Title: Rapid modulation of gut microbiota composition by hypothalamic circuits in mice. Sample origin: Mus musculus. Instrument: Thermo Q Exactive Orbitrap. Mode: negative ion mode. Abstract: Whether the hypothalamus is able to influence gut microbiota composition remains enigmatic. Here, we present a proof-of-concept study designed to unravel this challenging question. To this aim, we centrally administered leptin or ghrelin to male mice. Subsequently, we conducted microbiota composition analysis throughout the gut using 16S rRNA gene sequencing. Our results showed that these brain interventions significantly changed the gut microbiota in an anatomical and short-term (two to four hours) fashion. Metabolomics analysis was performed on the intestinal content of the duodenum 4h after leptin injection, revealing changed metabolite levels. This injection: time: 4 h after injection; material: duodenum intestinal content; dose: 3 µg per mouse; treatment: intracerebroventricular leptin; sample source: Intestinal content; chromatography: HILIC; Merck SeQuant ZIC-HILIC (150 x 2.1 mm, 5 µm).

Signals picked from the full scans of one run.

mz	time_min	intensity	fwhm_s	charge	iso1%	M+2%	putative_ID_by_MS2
464.3147	7.61	3.2e6	10	1	23	-
500.2778	7.61	2.9e6	10	-	-	-
530.2784	7.61	1.5e6	19	1	27	4
524.2775	7.61	1.1e6	10	-	-	-
228.9944	7.67	2.3e7	78	1	4	-
226.9970	7.67	1.2e7	23	1	6	-
132.8691	7.67	1.6e6	29	-	-	-
134.8663	7.67	9.0e5	36	-	-	-
476.2780	7.72	3.7e6	13	1	24	-	C23H43NO7P-
229.1560	7.72	1.5e6	16	-	-	-
480.3094	7.77	2.0e7	10	1	24	4
478.2935	7.77	3.5e6	10	1	30	-	LPE 18:1, C23H46NO7P [M-H]-
599.3200	7.77	1.4e6	10	-	-	-
175.0155	7.77	1.0e6	13	-	-	-
175.0258	7.83	4.2e8	13	1	7	1	C6H7O6-
351.0574	7.83	4.0e7	10	1	13	-	C12H15O12-
238.0208	7.83	1.1e7	16	1	6	2
452.2781	7.83	8.0e6	10	1	24	-	LPE 16:0, C21H44NO7P [M-H]-
309.0463	7.83	6.7e6	16	1	11	2
115.0050	7.83	3.8e6	42	1	4	-
211.0021	7.83	3.3e6	19	1	5	34
266.0879	7.83	1.5e6	23	1	9	-
289.0176	7.83	1.1e6	13	-	-	-
91.0044	7.88	1.5e8	36	-	-	-
227.1407	7.88	1.4e6	13	-	-	-
89.0251	7.93	7.0e6	33	-	-	-
204.1247	7.93	1.0e6	13	-	-	-
288.6195	7.99	5.8e6	13	2	27	-
226.9970	7.99	3.2e6	13	-	-	-
314.2086	7.99	1.7e6	13	-	-	-
578.2468	7.99	1.4e6	13	-	-	-
93.0086	7.99	1.4e6	111	-	-	-
91.0074	7.99	1.0e6	43	-	-	-
124.9927	8.04	5.9e6	10	-	-	-
80.9656	8.10	3.2e6	13	-	-	-
382.1006	8.15	3.0e6	13	1	15	-	C14H16N5O8-
826.5613	8.15	2.4e6	13	1	50	-
854.5948	8.15	1.1e6	13	1	52	18
385.2458	8.21	9.6e5	17	1	17	-
300.1928	8.27	3.0e6	13	1	14	-
215.1404	8.27	1.1e6	10	-	-	-
164.0727	8.32	1.3e7	13	1	10	-
802.5625	8.32	3.7e6	16	1	46	15	PC 34:2, C42H80NO8P [M+HCOO]-
830.5928	8.32	1.9e6	16	1	49	20
627.3738	8.32	1.4e6	10	-	-	-
213.1251	8.37	1.1e6	10	-	-	-
180.0167	8.43	1.7e6	13	-	-	-
330.2034	8.48	2.5e6	13	1	17	-
295.6090	8.48	1.4e6	13	2	34	-
194.1042	8.53	8.2e7	12	1	7	1
130.0886	8.53	8.7e6	13	1	5	-
89.0251	8.58	6.0e6	131	-	-	-
286.1771	8.58	1.8e6	16	1	15	-
266.0879	8.58	1.6e6	16	1	12	-
371.2303	8.58	1.1e6	13	1	16	-
364.1881	8.64	4.0e6	13	1	19	26
93.0086	8.64	1.4e6	19	-	-	-
235.1091	8.64	1.3e6	13	-	-	-
201.1252	8.69	6.8e6	13	1	9	-
294.6013	8.69	1.5e6	13	-	-	-
283.0783	8.69	1.1e6	13	1	11	-
316.1879	8.75	1.1e6	16	-	-	-
401.2408	8.75	9.8e5	23	1	19	-
167.0221	8.80	3.3e7	10	1	5	-
747.5667	8.80	4.5e6	13	1	43	12
80.9752	8.80	3.9e6	10	-	-	-
203.0834	8.85	2.9e6	10	-	-	-
737.5383	8.85	1.5e6	13	1	46	36
437.2172	8.85	1.1e6	23	1	20	25
429.2358	8.85	9.4e5	13	1	19	-
256.0596	8.91	2.2e7	10	1	8	32
82.9724	8.91	7.6e6	13	-	-	-
217.0489	8.91	6.0e6	13	-	-	-
414.2358	8.91	5.6e6	13	-	-	-	C18H32N5O6-
175.0257	8.91	4.0e6	52	1	6	-	C6H7O6-
357.0893	8.91	2.8e6	26	1	11	4
235.1091	8.91	2.1e6	10	-	-	-
219.0460	8.91	2.0e6	13	-	-	-
93.0087	8.91	1.3e6	10	-	-	-
554.3025	8.96	3.8e6	10	1	28	29
564.3313	8.96	2.4e6	10	-	-	-	LPC 18:2, C26H50NO7P [M+HCOO]-
296.6171	9.02	3.7e7	10	2	30	-
558.3342	9.02	1.2e7	13	1	28	28
568.3626	9.02	7.2e6	13	1	30	-	LPC 18:0, C26H54NO7P [M+HCOO]-
594.2413	9.02	6.3e6	13	1	29	-
297.6150	9.02	2.4e6	10	-	-	-
556.3186	9.02	1.1e6	13	1	21	16
80.9753	9.07	3.1e7	16	1	2	67
540.3298	9.07	8.7e6	10	1	26	-	LPC 16:0, C24H50NO7P [M+HCOO]-
231.1353	9.07	2.3e6	13	1	11	-
72.9433	9.07	1.2e6	20	-	-	-
267.1115	9.07	9.6e5	13	-	-	-
530.3016	9.12	2.3e7	10	1	25	31
265.1192	9.12	2.1e6	13	1	15	-	C13H18N2O4 [M-H]-
80.9753	9.18	5.2e7	16	1	1	40
245.0434	9.18	9.9e6	16	1	7	30
217.0489	9.18	8.6e6	13	1	6	32
70.9462	9.18	4.1e6	13	-	-	-
148.0450	9.18	3.4e6	13	1	6	-
142.9741	9.18	3.1e6	13	-	-	-
263.0213	9.18	2.7e6	13	-	-	-
195.9769	9.18	2.2e6	13	-	-	-
87.9732	9.18	2.2e6	13	-	-	-
173.0100	9.18	1.9e6	52	1	7	-
89.9704	9.18	1.5e6	13	-	-	-
309.1126	9.18	1.3e6	13	-	-	-
192.0346	9.18	1.0e6	32	-	-	-
208.9353	9.23	2.4e6	10	-	-	-
218.9658	9.23	2.2e6	39	1	4	37
134.0189	9.23	1.9e6	32	-	-	-
210.9322	9.23	1.1e6	10	-	-	-
215.0336	9.28	3.7e7	13	1	6	33
160.8432	9.28	3.4e7	26	1	2	99
164.8371	9.28	1.0e7	29	1	3	11
197.8087	9.28	8.1e6	16	-	-	-
195.8116	9.28	6.3e6	16	1	2	-
226.9970	9.28	5.0e6	61	1	6	-
199.8058	9.28	3.7e6	16	-	-	-
61.9883	9.28	3.4e6	19	-	-	-
128.0366	9.28	3.0e6	55	-	-	-
225.0621	9.28	2.6e6	13	-	-	-
158.8478	9.28	2.1e6	26	-	-	-
115.0049	9.28	2.1e6	19	-	-	-
179.0571	9.28	1.6e6	13	-	-	-
154.9998	9.28	9.2e5	45	-	-	-
192.9932	9.34	4.9e6	13	-	-	-
255.8222	9.34	2.0e6	23	-	-	-
259.1298	9.39	3.3e6	16	1	11	-
316.1880	9.39	1.8e6	13	1	12	-
257.8192	9.39	1.8e6	23	-	-	-
352.1646	9.39	1.2e6	13	-	-	-
199.0384	9.39	9.5e5	13	-	-	-
187.1097	9.45	6.1e6	19	1	8	-
132.8691	9.45	9.2e5	68	-	-	-
187.8618	9.45	9.2e5	19	-	-	-
272.0621	9.45	9.2e5	16	-	-	-
221.0936	9.50	3.2e6	13	1	12	-
128.0366	9.50	3.0e6	29	-	-	-
373.2096	9.50	1.5e6	13	1	18	-
126.9372	9.50	9.2e5	22	-	-	-
91.0044	9.55	1.6e8	19	1	0	-
92.0077	9.55	3.8e6	120	-	-	-
133.0155	9.61	6.8e7	64	1	5	1
61.9883	9.61	6.0e6	51	-	-	-
293.1142	9.61	1.9e6	13	-	-	-
135.0311	9.61	1.9e6	16	-	-	-
237.0376	9.61	1.7e6	10	-	-	-
385.2095	9.61	1.3e6	16	-	-	-
245.1143	9.61	1.2e6	19	1	13	-
91.0013	9.61	1.0e6	80	-	-	-
105.0205	9.61	1.0e6	134	-	-	-
116.0730	9.66	1.8e6	13	-	-	-
379.1756	9.66	1.7e6	16	1	19	32
231.1353	9.66	1.4e6	19	-	-	-	C10H19N2O4-
343.1989	9.71	2.2e6	16	1	13	-
258.1457	9.71	1.8e6	16	1	11	-
217.1198	9.77	6.2e6	16	1	8	-
251.1037	9.77	3.5e6	13	1	11	-
244.1303	9.77	1.8e6	10	-	-	-
545.2933	9.77	9.5e5	13	-	-	-
215.0335	9.87	7.2e6	13	1	8	28
82.9724	9.87	6.1e6	19	-	-	-
225.0621	9.87	4.5e6	13	1	7	-
124.0086	9.87	3.3e6	10	-	-	-
179.0571	9.87	2.8e6	13	-	-	-
242.0520	9.87	1.4e6	13	-	-	-
180.0677	9.93	3.0e7	13	1	10	-
288.1564	9.93	2.0e6	16	1	12	-
226.0727	9.93	1.4e6	13	-	-	-
529.2620	9.93	9.5e5	13	-	-	-
162.0784	10.03	7.8e6	13	1	5	-
251.1038	10.03	1.6e6	13	-	-	-
160.8431	10.03	1.4e6	22	-	-	-
152.0496	10.03	9.4e5	9	-	-	-
174.0417	10.09	2.1e6	13	1	4	-
91.0044	10.14	1.8e8	13	1	0	1
315.1675	10.14	1.4e6	13	1	13	-
134.0189	10.19	2.2e6	38	-	-	-
115.0050	10.19	2.2e6	67	-	-	-
487.2519	10.19	1.6e6	9	-	-	-
187.9426	10.19	1.1e6	41	-	-	-
182.9976	10.24	1.0e6	13	-	-	-
101.0254	10.24	9.7e5	13	-	-	-
91.0044	10.30	2.1e8	13	-	-	-
231.9320	10.30	1.1e7	41	-	-	-
80.9753	10.30	7.2e6	19	-	-	-
128.0366	10.30	5.4e6	57	-	-	-
117.0207	10.30	4.9e6	47	1	5	-
152.9969	10.30	2.7e6	13	-	-	-
232.9314	10.30	1.0e6	41	1	21	-
254.9817	10.35	8.7e6	16	1	6	4
111.0213	10.35	3.4e6	31	1	4	-
130.0885	10.35	2.8e6	28	1	7	-
148.0449	10.35	2.6e6	44	-	-	-
185.0228	10.35	1.3e6	13	-	-	-
195.0517	10.35	9.7e5	70	1	6	-
209.0672	10.35	9.7e5	51	1	8	-
120.0137	10.40	1.4e6	28	-	-	-
173.0940	10.40	1.1e6	16	-	-	-
309.0583	10.45	2.1e6	9	-	-	-
366.0801	10.51	4.8e6	13	1	12	-
207.9947	10.51	1.0e6	13	2	14	-
206.1039	10.56	3.5e6	16	1	7	-
89.0251	10.61	5.4e6	105	-	-	-
61.9883	10.61	4.4e6	25	-	-	-
164.0727	10.61	1.7e6	95	-	-	-
217.1198	10.66	3.0e6	9	1	9	-
128.9609	10.88	1.2e8	16	1	2	8
296.8822	10.88	7.2e6	13	1	4	19
212.9215	10.88	6.9e6	13	1	4	16
128.0366	10.88	3.4e6	16	-	-	-
380.8437	10.88	3.3e6	13	-	-	-
464.8046	10.88	1.1e6	10	-	-	-
207.9694	10.93	2.6e7	10	-	-	-
291.9299	10.93	4.2e6	10	-	-	-
209.9671	10.93	1.4e6	10	-	-	-
124.0087	10.98	2.3e8	13	1	2	1
91.0044	10.98	2.0e8	57	-	-	-
286.9777	10.98	1.1e7	10	-	-	-
125.0080	10.98	1.7e6	13	-	-	-
160.0626	11.09	9.2e5	13	-	-	-
118.0523	11.14	1.0e8	16	1	0	1
123.0628	11.14	7.3e6	13	-	-	-
215.1041	11.14	5.4e6	10	-	-	-
119.0556	11.14	4.8e6	13	1	11	-
61.9883	11.14	4.1e6	13	-	-	-
231.9320	11.14	2.7e6	16	-	-	-
128.0366	11.14	2.7e6	16	-	-	-
331.1624	11.14	2.4e6	13	-	-	-
304.1513	11.14	2.0e6	13	-	-	-
274.1406	11.14	1.8e6	13	-	-	-
345.1782	11.14	1.3e6	13	-	-	-
186.0392	11.14	1.1e6	10	-	-	-
72.0092	11.14	1.1e6	13	-	-	-
173.0100	11.14	9.5e5	16	-	-	-
133.0155	11.20	3.7e7	13	1	4	1
88.0410	11.20	4.3e6	10	-	-	-
191.0504	11.20	1.9e6	13	-	-	-
237.0884	11.20	1.1e6	13	-	-	-
130.0634	11.30	9.1e7	13	1	4	-
261.1314	11.30	7.6e6	9	-	-	-
245.0432	11.30	7.1e6	13	-	-	-	C6H14O8P-
176.0686	11.30	2.2e6	13	-	-	-
198.0503	11.30	1.1e6	13	-	-	-
131.0605	11.30	1.0e6	13	-	-	-
110.9866	11.35	5.2e6	16	-	-	-
92.0077	11.35	4.6e6	57	-	-	-
159.0786	11.41	5.0e6	13	1	7	-
203.1042	11.41	1.3e6	13	-	-	-
108.0137	11.46	2.3e6	13	-	-	-
146.0471	11.51	1.2e8	10	1	6	-
133.0155	11.51	2.9e7	19	-	-	-
195.0517	11.51	1.4e6	32	-	-	-
193.0361	11.51	1.4e6	13	-	-	-
306.0767	11.57	2.5e7	10	1	10	-
128.0366	11.57	6.5e6	26	-	-	-
214.0339	11.57	1.4e6	13	1	7	-
328.0585	11.62	6.0e6	10	-	-	-
236.0155	11.62	1.1e6	13	-	-	-
112.9830	11.68	1.5e6	16	-	-	-
112.9870	11.73	2.0e8	19	1	2	1
180.9741	11.73	4.3e7	19	1	3	1
248.9606	11.73	4.0e7	13	1	4	1
316.9482	11.73	2.4e7	13	1	5	2
384.9356	11.73	1.3e7	13	1	6	3
452.9227	11.73	7.7e6	13	1	7	-
520.9095	11.73	4.2e6	13	1	10	-
588.8978	11.73	2.6e6	13	-	-	-
225.0621	11.73	1.7e6	13	-	-	-
656.8862	11.73	1.6e6	13	-	-	-
724.8745	11.73	9.3e5	13	-	-	-
145.0631	11.84	1.3e7	13	1	6	-
213.0500	11.84	5.0e6	13	-	-	-
281.0365	11.84	1.8e6	13	-	-	-
323.0286	11.84	1.2e6	13	-	-	-
131.0475	12.00	2.4e7	10	1	4	1
189.0889	12.00	3.1e6	13	-	-	-
172.0238	12.00	2.3e6	10	-	-	-
112.0530	12.00	2.3e6	48	-	-	-
199.0344	12.00	1.9e6	10	-	-	-
104.0364	12.05	9.6e6	19	-	-	-
61.9883	12.05	2.4e6	10	-	-	-
195.0518	12.05	1.7e6	87	-	-	-
113.0370	12.05	9.2e5	10	-	-	-
91.0044	12.10	2.2e8	26	1	2	1
132.0315	12.10	2.3e7	13	1	4	1
171.0074	12.10	2.1e6	13	1	4	16
137.0419	12.10	1.3e6	13	-	-	-
219.0991	12.26	2.1e6	13	-	-	-
91.0016	12.26	1.5e6	64	-	-	-
61.9883	12.31	2.9e6	19	-	-	-
359.1686	12.31	1.6e6	13	-	-	-
89.0251	12.47	5.1e6	26	-	-	-
61.9883	12.47	3.7e6	19	-	-	-
112.0530	12.47	2.8e6	29	-	-	-
175.0734	12.47	2.4e6	19	1	8	-
146.9672	12.47	9.5e5	35	-	-	-
174.0893	12.58	9.8e6	13	1	6	-
131.0838	12.58	1.8e6	13	-	-	-
237.0844	12.58	1.2e6	13	-	-	-
214.0494	12.74	2.2e7	13	1	5	-
232.0941	12.80	1.1e6	13	-	-	-
133.0155	12.85	1.6e7	81	1	4	1
91.0044	12.91	2.1e8	36	1	2	1
96.9705	12.91	6.0e6	16	-	-	-
231.9320	12.91	2.0e6	48	-	-	-
194.9472	12.91	1.5e6	13	-	-	-
142.9763	12.91	1.4e6	16	-	-	-
245.9843	12.91	9.2e5	61	-	-	-
80.9753	12.96	9.7e5	125	-	-	-
205.0836	13.01	1.7e6	19	1	8	-
216.0994	13.01	1.0e6	13	-	-	-
131.0475	13.07	9.3e5	16	1	5	-
91.0044	13.18	2.1e8	39	-	-	-
61.9883	13.28	4.1e6	26	-	-	-
112.0530	13.28	3.9e6	55	1	5	-
267.1459	13.28	1.0e6	13	-	-	-
302.1013	13.50	5.3e7	13	1	9	2
242.0802	13.50	5.6e6	13	1	7	-	C7H17NO6P-
559.2044	13.50	2.5e6	13	1	19	-
91.0044	13.60	2.0e8	39	-	-	-
93.0086	13.66	2.1e6	23	-	-	-
161.0579	13.66	9.6e5	10	-	-	-
80.9753	13.76	1.1e6	225	-	-	-
232.0942	13.92	1.3e6	13	-	-	-
89.0251	13.98	5.2e6	68	-	-	-
191.0683	13.98	2.9e6	13	-	-	-
112.0530	14.03	3.3e6	16	-	-	-
128.0367	14.14	8.7e6	154	1	5	-
135.0326	14.14	2.3e6	222	1	6	-
91.0043	14.19	2.0e8	13	1	2	1
112.0530	14.25	3.3e6	16	-	-	-
231.9320	14.25	1.3e6	61	-	-	-
92.0077	14.41	4.9e6	19	-	-	-
61.9883	14.41	4.9e6	58	-	-	-
146.9672	14.41	1.7e6	48	-	-	-
228.0649	14.67	1.8e7	19	1	6	1
112.0529	14.67	2.9e6	38	-	-	-
168.0441	14.67	2.7e6	16	1	4	1
61.9882	14.67	1.8e6	26	-	-	-
91.0016	14.73	1.5e6	35	-	-	-
91.0073	14.83	1.7e6	29	-	-	-
91.0044	14.94	2.1e8	32	1	2	1
89.0251	14.94	4.6e6	19	-	-	-
61.9883	14.99	4.8e6	35	-	-	-
194.9282	15.05	1.8e7	10	-	-	-
196.9239	15.05	1.3e6	10	-	-	-
96.9610	15.10	1.0e7	16	-	-	-
133.0155	15.15	5.4e6	26	-	-	-
61.9883	15.15	4.5e6	29	-	-	-
231.9319	15.15	1.3e6	77	-	-	-
91.0044	15.26	2.3e8	32	-	-	-
112.0530	15.37	2.2e6	26	-	-	-
89.0251	15.58	5.3e6	61	-	-	-
61.9883	15.64	5.7e6	35	-	-	-
91.0016	15.74	1.6e6	64	-	-	-
146.9672	15.91	3.2e6	45	-	-	-
112.0530	15.91	1.8e6	29	-	-	-
91.0044	15.96	2.2e8	48	1	2	-
154.0634	16.12	2.4e7	16	1	6	1
309.1316	16.12	1.6e6	16	1	14	-
163.0746	16.17	3.5e6	16	-	-	-
217.0583	16.17	3.1e6	16	1	4	-
61.9883	16.23	5.7e6	19	-	-	-
173.1054	16.50	7.8e6	13	1	6	-
89.0252	16.55	5.3e6	19	-	-	-
91.0015	16.87	1.6e6	67	-	-	-
89.0251	16.92	5.1e6	22	-	-	-
128.0367	17.03	5.5e6	29	-	-	-
89.0251	17.24	4.7e6	35	-	-	-
91.0044	17.40	2.3e8	16	1	2	-
61.9883	17.40	5.6e6	13	-	-	-
128.0367	17.56	7.0e6	23	-	-	-
91.0044	17.73	2.3e8	19	-	-	-
146.9672	17.94	6.4e6	110	-	-	-
89.0251	17.94	5.2e6	20	-	-	-
128.0367	18.11	5.6e6	19	-	-	-
91.0015	18.37	1.5e6	36	-	-	-
92.0076	18.43	5.0e6	26	-	-	-
93.0086	18.43	2.2e6	29	-	-	-
160.8432	18.48	6.0e6	13	-	-	-
162.8403	18.48	5.4e6	13	-	-	-
80.9753	18.48	4.6e6	13	-	-	-
128.0366	18.48	4.5e6	61	-	-	-
117.0207	18.48	3.7e6	13	-	-	-
130.0886	18.48	1.8e6	13	-	-	-
118.0523	18.48	1.7e6	16	-	-	-
164.8372	18.48	1.7e6	13	-	-	-
195.0518	18.48	1.3e6	13	-	-	-
89.0251	18.54	5.2e6	42	-	-	-
111.0213	18.54	1.2e6	19	-	-	-
112.0530	18.59	1.3e6	226	-	-	-
93.0086	18.80	2.3e6	35	-	-	-
92.0077	18.91	5.3e6	16	-	-	-
61.9883	18.96	5.8e6	67	-	-	-
91.0015	19.02	1.7e6	84	-	-	-
160.8431	19.23	2.7e6	45	-	-	-
91.0044	19.28	2.1e8	13	-	-	-
146.9672	19.34	7.8e6	67	-	-	-
128.0366	19.61	4.7e6	29	-	-	-
